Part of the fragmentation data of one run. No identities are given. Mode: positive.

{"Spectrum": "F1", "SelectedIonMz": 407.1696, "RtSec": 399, "mz_values": [135.080,157.102,199.112,238.181,255.138,269.152,297.149,311.164,325.181,329.138,343.158,343.188,361.164,371.188,375.143,389.153,389.205,407.168], "intensity_values": [9,10,9,12,11,11,12,9,9,11,11,11,10,9,13,19,12,100]}

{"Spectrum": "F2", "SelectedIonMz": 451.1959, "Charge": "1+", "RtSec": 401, "mz_values": [93.070,95.049,97.065,109.065,121.065,123.081,133.101,135.081,145.101,159.081,161.096,331.154,355.154,369.169,373.165,387.180,433.182,451.200], "intensity_values": [14,15,15,17,15,17,16,23,15,15,14,14,15,15,15,17,32,100]}

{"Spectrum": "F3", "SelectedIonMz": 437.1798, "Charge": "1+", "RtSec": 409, "mz_values": [83.049,95.086,107.085,109.065,119.086,133.101,135.081,197.133,201.091,253.123,267.139,295.133,313.144,359.148,373.164,401.199,419.164,437.175], "intensity_values": [12,12,15,15,13,13,13,13,12,13,13,14,14,13,14,16,17,100]}

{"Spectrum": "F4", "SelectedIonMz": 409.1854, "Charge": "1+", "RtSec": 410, "mz_values": [107.086,123.081,157.101,183.117,187.113,197.096,243.138,253.123,257.154,267.138,285.148,313.144,331.154,345.170,373.164,377.159,391.173,409.183], "intensity_values": [21,16,18,16,16,18,19,17,16,16,24,18,28,22,25,17,25,100]}

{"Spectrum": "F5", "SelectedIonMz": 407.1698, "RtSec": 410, "mz_values": [119.086,145.101,157.101,159.117,241.123,269.154,283.134,297.149,329.138,329.176,343.154,343.193,361.163,371.186,375.145,389.153,389.202,407.167], "intensity_values": [11,9,10,10,12,9,10,10,13,10,9,11,11,13,11,15,11,100]}

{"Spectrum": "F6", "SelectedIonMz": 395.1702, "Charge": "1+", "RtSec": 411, "mz_values": [105.070,145.101,171.116,225.128,229.123,243.138,257.117,257.154,271.135,285.148,299.128,299.164,303.159,331.154,331.191,359.189,377.156,395.167], "intensity_values": [19,19,19,18,22,19,18,20,21,23,20,21,19,24,19,20,29,100]}

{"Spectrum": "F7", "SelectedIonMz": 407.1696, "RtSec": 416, "mz_values": [107.086,119.086,147.081,173.096,241.123,269.154,283.133,297.149,315.159,325.179,329.139,343.153,343.191,371.190,375.142,389.153,389.202,407.167], "intensity_values": [11,12,13,12,11,12,12,11,13,11,14,12,13,13,13,18,15,100]}

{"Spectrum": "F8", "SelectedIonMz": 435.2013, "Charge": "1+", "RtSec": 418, "mz_values": [83.049,105.070,107.085,109.065,119.086,145.101,147.080,157.101,161.096,241.122,297.148,339.159,357.171,371.185,389.197,399.183,403.175,417.189], "intensity_values": [55,55,71,58,69,73,63,57,62,58,57,62,77,62,56,77,56,100]}

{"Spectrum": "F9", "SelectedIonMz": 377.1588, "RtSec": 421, "mz_values": [107.086,157.102,159.117,171.117,183.117,225.127,285.149,295.169,299.128,299.164,313.144,313.180,331.154,331.191,341.176,359.148,359.187,377.157], "intensity_values": [9,8,9,8,9,9,9,9,9,8,9,12,10,9,13,13,17,100]}

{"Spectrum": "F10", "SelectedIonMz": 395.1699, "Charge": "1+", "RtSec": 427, "mz_values": [95.049,107.086,123.080,133.101,173.096,187.112,189.092,211.112,229.122,243.138,271.132,299.128,299.164,317.139,331.154,359.186,377.201,395.165], "intensity_values": [16,18,20,16,18,18,17,17,19,18,18,18,16,24,18,20,19,100]}

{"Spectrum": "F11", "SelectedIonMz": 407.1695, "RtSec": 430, "mz_values": [107.086,109.065,119.086,145.102,157.102,173.097,197.132,269.154,283.133,297.149,329.139,329.172,343.155,371.185,375.142,389.153,389.198,407.167], "intensity_values": [12,10,10,11,12,11,12,10,10,10,11,11,11,11,13,16,15,100]}

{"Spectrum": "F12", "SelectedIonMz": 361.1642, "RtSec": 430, "mz_values": [84.081,86.097,107.086,119.085,138.128,157.101,169.170,171.117,255.138,269.154,283.133,297.149,301.144,315.159,325.143,343.154,343.191,361.163], "intensity_values": [15,9,10,8,10,9,12,9,13,12,11,10,9,16,8,21,14,100]}

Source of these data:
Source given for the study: environmental samples
Acquired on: Q Exactive
Method: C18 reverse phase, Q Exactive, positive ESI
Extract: solid phase extraction (PPL), methanol
Material: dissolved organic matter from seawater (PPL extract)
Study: Lab ETNP 2017 and 2018
MassIVE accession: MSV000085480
